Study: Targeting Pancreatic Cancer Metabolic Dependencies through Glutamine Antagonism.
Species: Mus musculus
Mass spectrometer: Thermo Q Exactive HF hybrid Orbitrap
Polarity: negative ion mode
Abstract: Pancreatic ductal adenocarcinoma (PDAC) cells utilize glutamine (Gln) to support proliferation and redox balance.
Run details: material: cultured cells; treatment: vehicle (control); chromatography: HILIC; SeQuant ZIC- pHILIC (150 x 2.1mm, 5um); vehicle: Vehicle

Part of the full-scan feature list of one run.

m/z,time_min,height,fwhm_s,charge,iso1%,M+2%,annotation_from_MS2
236.1047,2.72,1.6e6,13,1,10,5,
597.3029,2.72,1.5e6,28,1,24,-,LPI 18:1; C27H51O12P [M-H]-
599.3186,2.72,1.3e6,32,1,26,5,LPI 18:0; C27H53O12P [M-H]-
221.1539,2.72,1.1e6,13,1,11,-,
522.2822,2.72,1.1e6,28,1,26,-,
271.2272,2.72,2.1e5,22,1,14,-,
78.0873,2.72,1.8e5,12,-,-,-,
199.1695,2.75,9.2e5,13,1,11,-,
293.0205,2.75,8.2e5,12,1,7,42,
204.0878,2.78,2.9e6,11,1,5,5,
255.3065,2.78,6.3e5,12,-,-,-,
309.1698,2.78,5.7e5,15,1,19,-,
435.2502,2.78,1.9e5,33,1,29,-,
171.1381,2.81,9.1e5,13,1,7,-,
582.3395,2.81,4.4e5,31,1,26,-,
571.2867,2.81,2.9e5,26,-,-,-,
188.1106,2.86,5.0e5,10,1,5,-,
157.1223,2.88,3.9e6,12,1,5,-,
236.0777,2.88,3.7e5,14,1,9,-,
311.1854,2.88,3.0e5,13,1,17,-,
121.9947,2.88,2.0e5,38,-,-,-,
478.2924,2.90,4.4e5,35,1,24,-,
462.2975,2.90,2.2e5,33,-,-,-,
165.0399,2.93,8.9e5,11,-,-,-,
116.9273,2.93,4.3e5,12,-,-,-,
556.3237,2.93,2.7e5,36,-,-,-,
480.3083,2.93,2.4e5,40,-,-,-,
464.3131,2.93,1.8e5,41,1,25,-,
94.9957,2.95,3.6e5,8,-,-,-,
436.2822,2.98,5.6e5,34,-,-,-,
143.1066,3.00,6.6e5,13,-,-,-,
182.0087,3.04,5.7e5,12,1,4,-,
353.2326,3.04,3.3e5,14,1,18,-,
114.9350,3.06,6.8e5,43,-,-,-,
242.1757,3.09,9.9e5,11,1,9,-,
129.0908,3.15,2.9e5,6,-,-,-,
207.0115,3.28,4.1e5,6,1,4,-,
237.1238,3.28,4.0e5,87,-,-,-,
115.0752,3.31,6.6e5,6,-,-,-,
129.0545,3.31,6.4e5,6,-,-,-,
155.0703,3.31,1.9e5,10,-,-,-,
248.9729,3.33,1.2e6,9,1,2,-,
202.1077,3.33,2.3e5,6,-,-,-,
123.9008,3.38,8.0e5,284,-,-,-,
113.0058,3.38,3.9e5,12,-,-,-,
112.9843,3.44,1.9e7,16,1,2,-,
68.9945,3.44,4.3e6,16,1,0,-,
113.0060,3.55,2.7e5,7,-,-,-,
125.8986,3.59,4.0e5,36,-,-,-,
166.0165,3.69,4.7e5,5,-,-,-,
132.8666,3.71,2.8e5,36,-,-,-,
166.9782,3.78,3.7e5,13,1,17,69,
134.0056,3.78,3.2e5,16,-,-,-,
165.9780,3.81,5.1e7,13,1,8,10,
166.0174,3.88,7.1e5,5,1,5,-,
806.5891,3.88,2.2e5,307,-,-,-,
125.8986,4.03,3.8e5,34,-,-,-,
101.0595,4.08,2.2e5,37,-,-,-,
353.0483,4.14,3.3e5,24,-,-,-,
131.0201,4.23,2.3e5,29,-,-,-,
190.0535,4.31,3.9e5,43,-,-,-,
121.0285,4.38,2.4e5,26,-,-,-,
121.0395,4.46,2.4e6,20,1,4,-,
116.9273,4.46,7.1e5,10,-,-,-,
137.0345,5.22,4.7e5,24,-,-,-,
133.9906,5.35,2.3e6,18,1,1,2,
80.9640,5.35,3.8e5,21,-,-,-,
111.0188,5.62,1.6e6,17,1,2,-,
196.0399,5.71,1.0e6,25,1,2,2,
192.0328,5.71,6.5e5,23,1,3,2,
135.9698,5.88,3.8e5,197,-,-,-,
132.8667,5.88,1.8e5,123,-,-,-,
217.1187,5.90,4.5e5,34,1,5,-,
87.0076,6.07,5.6e5,20,1,2,-,
134.0460,6.21,1.7e6,20,1,3,-,
218.1028,6.21,1.1e6,23,1,5,-,
110.9745,6.30,4.1e5,14,-,-,-,
298.0928,6.36,5.6e5,20,1,8,-,
119.9935,6.45,2.7e6,16,1,1,7,
190.0712,6.52,8.3e5,15,1,3,-,
82.9665,6.64,3.3e5,7,-,-,-,
82.9396,6.66,2.6e5,8,-,-,-,
82.9529,6.71,1.3e7,16,1,0,38,
111.0187,6.71,5.8e6,23,1,2,-,
327.0232,6.71,3.6e6,16,1,6,31,
82.9392,6.76,3.5e5,9,-,-,-,
243.0617,6.78,3.9e6,23,1,6,1,
82.9668,6.80,3.0e5,14,-,-,-,
418.1671,6.83,2.4e5,12,1,9,-,
408.1398,6.83,2.2e5,12,1,15,-,
165.0740,6.83,2.0e5,16,-,-,-,
174.0979,6.85,3.9e6,17,-,-,-,
164.0706,6.85,3.4e6,19,1,5,-,
306.0567,6.85,1.8e5,25,1,9,-,
279.0380,6.88,2.2e5,13,1,7,25,
372.0783,6.88,2.0e5,20,1,12,-,
160.0605,6.96,3.0e5,15,-,-,-,
135.0300,6.98,7.9e6,19,1,4,-,
139.0058,6.98,2.3e5,18,-,-,-,
92.0241,6.98,2.2e5,16,-,-,-,
157.0122,7.00,3.0e5,16,-,-,-,
199.0368,7.02,2.2e5,16,-,-,-,
203.1028,7.02,2.2e5,21,-,-,-,
89.0382,7.11,4.5e5,6,-,-,-,
91.0387,7.15,1.6e6,11,1,2,-,
71.0126,7.15,3.8e5,16,-,-,-,
89.0390,7.15,3.5e5,6,-,-,-,
189.0566,7.17,2.5e5,11,1,4,-,
89.0232,7.21,2.7e7,19,1,4,1,
146.0447,7.21,3.1e5,15,1,3,-,
186.1126,7.23,2.1e5,14,1,8,-,
89.0388,7.27,6.4e5,7,1,3,-,
89.0084,7.27,5.5e5,7,-,-,-,
128.0089,7.29,3.4e6,43,-,-,-,
166.0533,7.32,4.2e6,471,-,-,-,
89.0383,7.32,5.8e5,5,-,-,-,
187.0410,7.36,5.2e6,4,-,-,-,
89.0080,7.36,4.3e5,6,-,-,-,
82.9529,7.36,3.4e5,5,-,-,-,
130.0861,7.40,6.4e6,18,1,5,-,
137.1033,7.40,4.3e6,18,-,-,-,
105.9347,7.42,4.4e5,187,-,-,-,
172.9569,7.42,4.0e5,19,-,-,-,
193.0708,7.42,2.2e5,11,1,6,-,
170.9959,7.46,3.9e5,40,-,-,-,
125.8987,7.46,1.9e5,26,-,-,-,
357.0886,7.49,1.2e6,14,1,7,2,
266.9952,7.64,5.7e5,16,1,9,-,
289.0546,7.64,2.4e5,25,-,-,-,
134.0478,7.67,3.5e5,14,-,-,-,
267.1496,7.67,3.4e5,7,1,17,-,
128.0340,7.69,1.7e7,21,1,5,-,
268.0713,7.69,2.4e5,9,-,-,-,
267.0731,7.71,3.6e7,20,1,11,1,
135.0300,7.71,6.6e6,20,1,3,-,
535.1524,7.71,3.5e5,17,1,24,-,
330.0686,7.73,1.9e6,17,1,7,1,
92.0240,7.73,1.8e5,18,-,-,-,
266.9927,7.75,4.7e5,20,-,-,-,
128.0605,7.75,3.8e5,9,1,5,-,
268.0699,7.75,1.9e5,23,-,-,-,
128.0073,7.79,3.0e5,9,-,-,-,
273.0753,7.79,2.2e5,19,1,8,-,
352.0498,7.79,2.2e5,20,1,9,-,
150.9198,7.82,1.8e5,19,-,-,-,
111.0186,7.84,2.2e5,16,-,-,-,
146.9648,7.88,1.5e6,19,-,-,-,
154.0565,8.15,2.3e6,15,-,-,-,
203.0819,8.15,5.6e5,16,1,5,-,
116.0340,8.17,2.2e5,15,-,-,-,
146.0448,8.19,3.8e6,18,1,3,28,
74.0235,8.19,1.9e5,15,-,-,-,
126.9038,8.36,3.7e5,14,-,-,-,
242.0778,8.45,1.2e6,16,1,5,1,
243.0615,8.63,2.0e5,16,1,7,-,
127.0753,8.65,5.1e5,18,-,-,-,
151.0250,8.67,2.3e6,18,1,2,1,
171.0653,8.67,1.7e6,19,1,5,-,
150.0410,8.74,6.3e5,15,1,1,-,
219.0978,8.82,2.4e5,26,1,6,-,
128.0090,8.91,5.1e6,132,1,2,-,
170.9959,8.91,5.7e5,134,-,-,-,
139.0058,8.91,2.6e5,95,-,-,-,
116.0704,9.00,3.7e6,17,1,3,-,
122.0843,9.02,2.8e6,17,-,-,-,
282.0841,9.15,4.7e6,17,1,8,-,
114.0548,9.26,2.4e6,16,1,2,-,
120.0686,9.26,1.9e6,15,-,-,-,
175.0715,9.31,2.6e5,24,1,3,-,
105.0180,9.39,1.9e5,17,-,-,-,
202.0478,9.50,1.8e5,17,1,9,-,
190.0930,9.54,4.3e6,18,-,-,-,
180.0658,9.54,3.8e6,17,1,8,-,
364.0583,9.54,2.8e5,14,-,-,-,
354.0310,9.54,2.6e5,13,1,6,5,
393.1487,9.54,2.4e5,13,1,6,-,
212.0750,9.57,2.3e5,17,1,6,-,
205.0823,9.63,1.2e6,20,1,4,-,
246.1088,9.63,2.0e5,17,1,7,-,
107.9328,9.84,2.3e5,140,-,-,-,
135.0287,9.90,3.3e6,17,1,2,-,
76.9688,9.97,1.0e6,217,-,-,-,
105.9347,9.99,5.5e5,144,-,-,-,
383.1131,9.99,1.8e5,14,1,12,-,
245.0428,10.05,5.2e6,13,1,6,1,
165.0185,10.08,2.5e5,92,1,5,-,
164.0377,10.12,6.5e5,11,-,-,-,
211.0005,10.14,2.2e5,13,1,3,-,
95.9789,10.16,2.1e5,138,-,-,-,
172.9570,10.20,1.9e6,118,-,-,-,
154.9463,10.20,8.7e5,115,-,-,-,
145.0607,10.20,1.9e5,10,-,-,-,
123.9009,10.33,1.5e6,15,-,-,-,
125.8986,10.33,9.6e5,12,-,-,-,
181.0709,10.35,7.1e6,16,1,5,-,
129.0180,10.35,3.5e5,20,-,-,-,
203.0529,10.35,2.5e5,8,1,5,-,
371.1361,10.40,1.3e6,11,1,8,1,
370.1391,10.40,2.0e5,11,-,-,-,
165.0395,10.45,4.1e5,11,-,-,-,
115.0024,10.45,2.4e5,20,-,-,-,
136.8616,10.47,6.8e5,46,-,-,-,
360.0863,10.47,5.3e5,8,1,10,3,
217.0478,10.49,1.6e7,11,1,6,35,
290.0874,10.49,4.8e5,10,1,6,-,
87.0075,10.49,1.9e5,5,-,-,-,
285.0452,10.54,2.5e6,10,1,2,1,
245.0427,10.54,7.2e5,14,-,-,-,
284.0484,10.54,3.9e5,10,-,-,-,
161.0557,10.54,3.9e5,7,-,-,-,
209.9334,10.54,3.2e5,13,-,-,-,
363.0219,10.54,2.3e5,14,1,8,-,
217.1052,10.54,1.9e5,6,1,8,50,
247.0396,10.54,1.8e5,14,-,-,-,
308.0984,10.56,8.7e6,13,1,10,1,
208.9339,10.56,4.8e6,25,-,-,-,
210.9309,10.56,1.9e6,14,-,-,-,
191.0665,10.59,1.9e6,18,1,3,-,
87.0075,10.59,4.5e5,9,-,-,-,
313.9075,10.59,2.1e5,14,-,-,-,
92.9268,10.62,2.3e6,22,-,-,-,
94.9238,10.62,1.7e6,22,-,-,-,
314.9047,10.62,5.1e5,11,-,-,-,
336.8976,10.62,4.3e5,11,1,19,10,
257.9239,10.62,2.7e5,12,-,-,-,
311.9109,10.62,2.6e5,13,-,-,-,
96.9208,10.62,2.2e5,20,-,-,-,
78.9177,10.62,1.9e5,19,-,-,-,
312.9080,10.64,1.6e6,14,-,-,-,
258.9207,10.64,1.5e6,14,-,-,-,
330.9184,10.64,9.2e5,13,1,16,31,
276.9310,10.64,4.1e5,14,-,-,-,
80.9156,10.64,2.2e5,19,-,-,-,
198.9535,10.68,1.0e6,14,-,-,-,
196.0640,10.68,7.0e5,18,-,-,-,
248.0536,10.68,6.4e5,20,1,5,2,
292.8906,10.75,2.1e5,15,-,-,-,
246.0567,10.77,2.0e6,20,-,-,-,
233.9233,10.77,2.1e5,22,-,-,-,
232.9241,10.79,2.3e6,22,-,-,-,
286.9115,10.79,1.6e6,22,-,-,-,
128.0340,10.79,8.5e5,22,1,4,-,
172.9569,10.79,6.3e5,22,-,-,-,
288.9083,10.79,5.3e5,22,-,-,-,
242.0794,10.82,7.6e6,12,1,4,1,
96.9685,10.82,4.2e6,24,-,-,-,
98.9656,10.82,1.5e6,25,-,-,-,
195.0986,10.82,2.9e5,11,-,-,-,
78.9578,10.82,2.8e5,16,-,-,-,
194.9997,10.82,2.7e5,11,1,8,-,
102.0182,10.82,2.1e5,18,-,-,-,
292.0719,10.84,5.1e6,11,1,4,31,
347.0739,10.84,6.2e5,12,1,9,33,
130.0608,10.84,3.8e5,8,-,-,-,
195.0018,10.84,3.7e5,9,1,5,-,
218.0771,10.84,2.7e5,18,1,7,-,
214.9740,10.84,2.3e5,8,-,-,-,
112.9843,10.84,2.3e5,20,-,-,-,
275.0532,10.84,2.1e5,27,1,9,-,
195.0502,10.87,2.4e7,11,1,6,1,
215.0321,10.87,1.7e7,9,1,6,34,
89.0232,10.87,1.4e6,46,1,2,-,
299.0236,10.87,3.0e5,11,-,-,-,
132.8666,10.89,2.7e6,48,-,-,-,
80.9640,10.89,5.2e5,44,-,-,-,
134.8641,10.92,2.9e6,48,-,-,-,
256.0949,10.92,7.5e5,11,1,6,-,
165.0395,10.92,2.6e5,10,-,-,-,
171.0054,10.94,4.5e6,14,1,1,-,
318.0952,10.94,9.3e5,11,1,6,-,
197.0211,10.94,6.5e5,11,1,4,-,
163.0339,10.94,2.1e5,17,-,-,-,
163.0724,10.97,1.3e7,19,-,-,-,
154.0611,10.97,5.8e6,19,1,4,-,
118.0497,10.97,4.6e6,19,1,2,-,
231.0979,11.00,5.4e5,14,1,6,-,
74.0235,11.00,3.9e5,17,-,-,-,
162.0692,11.00,3.8e5,13,-,-,-,
163.1108,11.00,2.4e5,14,-,-,-,
123.0602,11.02,1.2e6,17,-,-,-,
163.0347,11.05,2.6e5,11,-,-,-,
163.1095,11.07,2.1e5,17,-,-,-,
346.0551,11.09,7.9e5,12,-,-,-,
88.0392,11.17,2.1e6,23,1,1,-,
92.0463,11.19,6.2e5,13,-,-,-,
125.8985,11.27,1.0e6,26,-,-,-,
166.0533,11.30,2.0e6,149,-,-,-,
123.9008,11.30,1.5e6,153,-,-,-,
131.0450,11.30,4.6e5,10,-,-,-,
128.0089,11.32,2.4e6,19,1,2,-,
172.9570,11.32,1.2e6,15,-,-,-,
154.9463,11.32,4.7e5,10,-,-,-,
218.0662,11.41,6.4e5,9,1,4,-,
165.0183,11.47,2.0e7,15,1,9,-,
121.0282,11.47,8.8e6,15,1,6,-,
145.0607,11.50,4.7e6,17,1,2,-,
328.0577,11.50,8.4e5,18,1,7,3,
306.0762,11.52,4.5e7,16,1,11,4,
272.0883,11.52,9.4e5,14,1,8,-,
635.1395,11.52,2.1e5,12,1,25,-,
127.0499,11.54,3.0e5,15,-,-,-,
288.0651,11.54,2.5e5,14,1,10,-,
306.1741,11.56,6.7e5,8,1,11,4,
431.0905,11.61,3.1e6,12,1,7,4,
305.9799,11.61,6.0e5,16,-,-,-,
231.0616,11.63,1.9e6,11,1,4,1,
123.9809,11.63,2.0e5,7,-,-,-,
341.1077,11.63,1.8e5,16,1,13,-,
188.0555,11.65,3.5e5,9,1,6,-,
124.0061,11.67,9.1e6,15,1,1,3,
161.0445,11.67,4.1e5,11,-,-,-,
172.9569,11.69,3.4e5,11,-,-,-,
131.0449,11.72,4.6e5,7,-,-,-,
261.0724,11.74,1.5e6,12,1,5,-,
243.0615,11.74,3.2e5,12,1,10,-,
193.0345,11.78,2.9e5,18,-,-,-,
146.0769,11.81,1.1e6,5,-,-,-,
134.8639,11.81,3.7e5,11,-,-,-,
146.0123,11.83,4.4e5,9,1,6,-,
146.0125,11.85,1.0e6,11,1,3,-,
315.0803,11.85,7.6e5,11,1,8,-,
146.0447,11.88,5.1e7,15,1,6,-,
152.0585,11.88,8.1e6,13,-,-,-,
128.0340,11.88,7.7e6,15,1,3,-,
102.0548,11.88,4.7e6,15,1,2,-,
134.0479,11.88,9.0e5,12,-,-,-,
107.0651,11.88,4.8e5,12,-,-,-,
265.0821,11.88,3.5e5,12,1,13,-,
188.9616,11.88,2.5e5,9,-,-,-,
147.0419,11.88,1.9e5,12,-,-,-,
110.9839,11.90,8.2e5,11,-,-,-,
337.0767,11.90,6.3e5,12,1,13,3,
168.0268,11.90,4.3e5,16,1,4,-,
146.0122,11.94,5.9e5,11,-,-,-,
200.0556,11.94,5.8e5,12,1,6,-,
218.0660,11.96,2.3e5,13,1,6,-,
343.0902,11.98,5.3e5,12,1,9,-,
321.1292,12.00,3.3e5,12,1,10,-,
132.0560,12.00,2.0e5,5,-,-,-,
244.0583,12.02,3.2e5,25,1,6,-,
182.0578,12.05,1.2e6,24,1,2,-,
137.0693,12.07,2.6e5,16,-,-,-,
300.0484,12.10,8.6e5,15,1,5,1,
132.0290,12.12,2.2e7,15,1,4,-,
137.0395,12.12,1.5e7,15,-,-,-,
174.0398,12.12,4.0e6,12,1,3,-,
88.0392,12.12,2.4e6,15,-,-,-,
214.0479,12.12,1.9e6,14,1,3,1,
92.0463,12.12,1.5e6,15,-,-,-,
74.0235,12.12,7.1e5,15,-,-,-,
115.0024,12.12,4.1e5,14,-,-,-,
136.0425,12.12,3.1e5,12,-,-,-,
136.0362,12.12,2.7e5,14,-,-,-,
119.0158,12.12,1.8e5,12,-,-,-,
114.0183,12.14,2.2e5,12,-,-,-,
132.0564,12.17,4.7e5,12,1,4,-,
137.0681,12.17,3.0e5,10,-,-,-,
558.0636,12.19,2.6e6,13,1,9,2,
132.0012,12.19,2.8e5,9,-,-,-,
307.1141,12.23,9.1e5,12,1,7,1,
104.0341,12.26,1.2e6,13,-,-,-,
147.0288,12.28,1.4e6,13,1,2,-,
108.0412,12.28,6.7e5,12,-,-,-,
171.0054,12.30,2.7e6,12,1,1,-,
125.8986,12.32,4.9e5,79,-,-,-,
229.0114,12.34,4.6e6,15,1,4,1,
211.0006,12.34,5.1e5,13,1,3,-,
273.0379,12.38,1.1e6,11,1,4,1,
217.0823,12.38,3.2e5,11,1,6,-,
270.9675,12.38,2.4e5,12,-,-,-,
128.0090,12.40,9.4e5,20,1,1,-,
323.0282,12.50,8.5e5,11,1,5,-,
606.0740,12.52,4.7e6,13,1,15,2,
258.0381,12.52,2.6e6,13,1,3,1,
194.0243,12.54,6.5e5,17,-,-,-,
115.0429,12.56,2.4e6,21,1,2,-,
112.0392,12.58,1.6e6,21,1,2,1,
190.0172,12.58,4.0e5,14,-,-,-,
71.0531,12.58,2.6e5,16,-,-,-,
613.1383,12.60,4.8e5,16,1,21,5,
426.0211,12.62,4.5e5,20,1,8,-,
364.0225,12.64,9.0e5,12,1,5,3,
360.0153,12.64,5.7e5,11,1,7,3,
96.9853,12.67,2.3e5,11,-,-,-,
78.9579,12.69,3.5e6,17,-,-,-,
117.0181,12.69,1.0e6,12,1,1,-,
96.9510,12.69,2.7e5,8,-,-,-,
96.9857,12.69,2.6e5,16,-,-,-,
129.0180,12.69,2.0e5,12,-,-,-,
96.9684,12.72,1.0e7,16,-,-,-,
338.9884,12.72,8.9e6,11,1,4,1,
168.9898,12.72,7.0e6,13,1,2,-,
398.9550,12.72,1.4e6,9,1,4,-,
147.0288,12.72,1.2e6,15,1,1,-,
380.9442,12.72,8.9e5,9,1,5,-,
248.9563,12.72,2.0e5,9,-,-,-,
246.9677,12.74,1.8e6,17,1,1,2,
228.9570,12.74,1.2e6,15,1,1,1,
174.9460,12.74,1.0e6,17,-,-,-,
96.9512,12.76,2.1e5,11,-,-,-,
